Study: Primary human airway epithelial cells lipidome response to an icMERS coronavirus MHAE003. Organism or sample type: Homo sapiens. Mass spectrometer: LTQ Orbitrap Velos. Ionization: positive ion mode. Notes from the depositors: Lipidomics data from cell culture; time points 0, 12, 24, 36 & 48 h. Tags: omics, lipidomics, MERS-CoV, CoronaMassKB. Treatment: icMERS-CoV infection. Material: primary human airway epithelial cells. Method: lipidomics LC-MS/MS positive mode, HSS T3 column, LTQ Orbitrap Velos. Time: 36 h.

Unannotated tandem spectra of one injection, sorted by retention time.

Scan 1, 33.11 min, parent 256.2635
- 140.1873 [6]
- 142.0078 [4]
- 196.2082 [34]
- 199.2444 [5]
- 214.2235 [12]
- 238.2949 [100]

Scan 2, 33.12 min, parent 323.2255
- 125.0833 [24]
- 155.0328 [51]
- 167.0676 [35]
- 180.2177 [25]
- 266.3170 [35]
- 267.3255 [100]
- 278.1373 [50]
- 279.2126 [23]
- 280.2211 [27]
- 287.2860 [78]

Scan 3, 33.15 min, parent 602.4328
- 489.5179 [18]
- 490.5471 [7]
- 504.7454 [7]
- 515.4745 [100]
- 528.7845 [5]
- 544.5834 [9]
- 545.8910 [11]
- 556.6723 [6]
- 557.6247 [11]
- 558.7778 [6]
- 567.6943 [6]
- 583.7739 [14]
- 584.6535 [62]
- 585.6885 [18]

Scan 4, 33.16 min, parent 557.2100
- 183.2171 [10]
- 340.1197 [13]
- 500.6106 [5]
- 501.5154 [5]
- 538.7397 [13]
- 540.1941 [100]

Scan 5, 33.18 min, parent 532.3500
- 391.4709 [12]
- 420.7388 [14]
- 451.5235 [9]
- 469.6693 [12]
- 474.6869 [20]
- 476.4830 [100]
- 477.3586 [7]
- 486.7488 [14]
- 488.6752 [7]
- 490.6512 [8]
- 497.5885 [13]
- 500.7453 [9]
- 513.8344 [32]
- 515.5579 [31]

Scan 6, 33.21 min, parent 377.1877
- 265.1438 [4]
- 321.2560 [100]
- 359.4377 [22]

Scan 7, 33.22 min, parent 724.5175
- 210.2665 [100]
- 599.6752 [5]
- 600.7461 [5]
- 625.7485 [22]
- 626.7091 [15]
- 630.7321 [31]
- 681.7437 [6]
- 705.9296 [7]
- 706.7910 [10]

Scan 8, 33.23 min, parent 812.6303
- 120.9660 [18]
- 184.0730 [70]
- 207.9977 [100]
- 605.5483 [27]
- 627.5319 [10]
- 629.4720 [8]

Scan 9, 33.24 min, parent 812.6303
- 184.1321 [17]
- 208.0883 [27]
- 515.5316 [100]
- 605.7742 [35]
- 627.7559 [64]
- 671.7426 [8]
- 710.7700 [12]
- 714.7849 [23]
- 725.7450 [45]
- 735.6559 [8]
- 753.7190 [55]
- 778.8461 [9]
- 794.7051 [33]
- 795.7899 [7]

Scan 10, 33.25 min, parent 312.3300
- 111.0604 [100]
- 124.1479 [34]
- 151.1799 [39]
- 164.2090 [37]
- 267.3223 [81]
- 270.2528 [56]

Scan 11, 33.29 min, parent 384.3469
- 97.0284 [2]
- 103.0754 [3]
- 268.2999 [1]
- 270.3152 [25]
- 323.3296 [3]
- 324.3257 [2]
- 338.3411 [3]
- 341.3601 [3]
- 342.3644 [1]
- 355.3762 [7]
- 356.3783 [2]
- 366.3381 [13]
- 384.3506 [100]

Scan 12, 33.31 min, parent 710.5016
- 195.0796 [17]
- 196.1945 [100]
- 196.9942 [4]
- 569.6606 [6]
- 650.5884 [5]
- 651.5863 [5]
- 652.6930 [5]
- 691.8569 [5]
- 692.7783 [13]

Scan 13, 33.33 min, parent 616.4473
- 431.5215 [20]
- 476.5503 [29]
- 503.5553 [57]
- 504.5340 [24]
- 515.5245 [41]
- 516.5186 [24]
- 517.4984 [100]
- 518.5862 [45]
- 529.5408 [45]
- 558.5028 [21]
- 571.7260 [29]
- 597.6912 [32]
- 598.6487 [55]
- 599.6444 [28]

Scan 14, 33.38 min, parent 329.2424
- 98.9840 [1]
- 280.2996 [2]
- 281.3031 [2]
- 298.3101 [25]
- 299.3134 [20]
- 329.2426 [100]

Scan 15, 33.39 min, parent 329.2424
- 121.1611 [4]
- 133.0684 [4]
- 175.2169 [5]
- 189.2349 [8]
- 203.2105 [18]
- 243.2491 [6]
- 251.2363 [11]
- 253.1469 [14]
- 255.2247 [13]
- 272.7246 [6]
- 300.2866 [29]
- 311.2618 [100]
- 312.3250 [13]

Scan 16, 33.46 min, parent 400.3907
- 134.1366 [4]
- 148.1883 [7]
- 268.2578 [7]
- 285.3563 [6]
- 300.3384 [49]
- 316.2214 [9]
- 328.0542 [10]
- 343.4146 [21]
- 345.4029 [12]
- 364.7072 [12]
- 368.3257 [4]
- 383.4437 [100]
- 384.2581 [5]

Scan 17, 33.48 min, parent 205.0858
- 109.1326 [8]
- 121.1453 [38]
- 130.9719 [8]
- 135.1582 [100]
- 144.9390 [6]
- 146.1660 [5]
- 147.0324 [10]
- 148.1363 [7]
- 149.1867 [88]
- 163.1272 [79]
- 164.0275 [15]
- 187.9721 [14]

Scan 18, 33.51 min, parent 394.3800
- 137.1425 [5]
- 151.1958 [5]
- 334.3567 [5]
- 335.3445 [12]
- 336.4117 [38]
- 337.2318 [5]
- 338.3348 [13]
- 352.4342 [15]
- 359.4324 [6]
- 376.4662 [100]
- 377.3749 [61]

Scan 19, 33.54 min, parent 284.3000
- 135.8631 [67]
- 138.0924 [59]
- 142.1714 [54]
- 150.9294 [71]
- 179.2298 [79]
- 182.1336 [78]
- 199.1888 [100]
- 212.8472 [75]

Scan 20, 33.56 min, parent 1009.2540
- 139.1031 [6]
- 315.2662 [7]
- 329.2438 [11]
- 453.6617 [6]
- 462.9699 [6]
- 473.5015 [6]
- 546.4545 [7]
- 552.4355 [7]
- 622.6013 [9]
- 691.3469 [6]
- 846.5552 [100]
- 847.5588 [37]
- 896.7242 [10]
- 965.1152 [9]

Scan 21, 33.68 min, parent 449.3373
- 123.0928 [5]
- 137.1635 [4]
- 247.2905 [10]
- 375.3619 [6]
- 389.4491 [13]
- 391.4509 [14]
- 393.3380 [20]
- 421.4763 [12]
- 430.6996 [9]
- 431.5200 [100]
- 432.4580 [6]

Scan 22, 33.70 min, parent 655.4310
- 525.4564 [16]
- 543.6209 [16]
- 567.6703 [20]
- 570.4694 [17]
- 574.7714 [18]
- 595.5849 [54]
- 597.6174 [33]
- 599.4261 [61]
- 610.5837 [35]
- 619.8871 [15]
- 623.7292 [17]
- 636.8484 [22]
- 637.6625 [100]
- 638.6319 [85]

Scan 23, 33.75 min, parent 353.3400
- 95.0856 [30]
- 97.1013 [29]
- 109.1012 [64]
- 111.1169 [26]
- 121.1011 [18]
- 123.1169 [38]
- 125.0960 [15]
- 135.1168 [13]
- 137.1323 [20]
- 149.1324 [32]
- 151.1479 [21]
- 191.1790 [12]
- 297.1843 [14]
- 353.3376 [100]

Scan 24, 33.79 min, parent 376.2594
- 123.0374 [10]
- 149.0695 [6]
- 208.2530 [6]
- 222.2617 [64]
- 236.2912 [9]
- 293.3302 [24]
- 302.3248 [9]
- 316.3659 [5]
- 319.2804 [8]
- 320.3827 [100]
- 334.3227 [7]
- 357.4220 [10]
- 358.3790 [65]
- 359.2931 [17]

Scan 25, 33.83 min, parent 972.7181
- 227.2447 [100]
- 228.2091 [5]
- 271.2357 [5]
- 359.3634 [8]
- 955.8926 [12]

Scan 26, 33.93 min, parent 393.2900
- 109.0933 [7]
- 113.1534 [17]
- 114.1214 [9]
- 149.0872 [32]
- 150.1226 [29]
- 151.0504 [19]
- 262.2064 [8]
- 263.2456 [13]
- 279.2197 [13]
- 280.3362 [34]
- 281.2348 [43]
- 335.4054 [60]
- 375.4613 [100]
- 376.3570 [69]

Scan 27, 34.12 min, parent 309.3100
- 120.9358 [28]
- 139.1800 [28]
- 155.1514 [69]
- 167.2060 [22]
- 205.2061 [26]
- 206.1005 [25]
- 249.2750 [41]
- 251.8391 [91]
- 292.0956 [100]

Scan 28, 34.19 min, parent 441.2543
- 315.3508 [6]
- 385.3921 [100]
- 386.0036 [7]
- 395.4748 [19]
- 424.5131 [15]

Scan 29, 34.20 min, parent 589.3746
- 472.8959 [8]
- 477.5717 [10]
- 499.4616 [12]
- 513.6548 [8]
- 526.6188 [31]
- 527.8472 [8]
- 529.4603 [43]
- 530.6682 [84]
- 531.6987 [46]
- 532.7706 [12]
- 533.6537 [15]
- 544.7138 [37]
- 570.7854 [21]
- 571.6747 [100]

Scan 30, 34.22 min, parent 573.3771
- 515.6546 [6]
- 517.5061 [12]
- 531.5950 [5]
- 554.7977 [11]
- 555.5418 [100]
- 556.1539 [9]
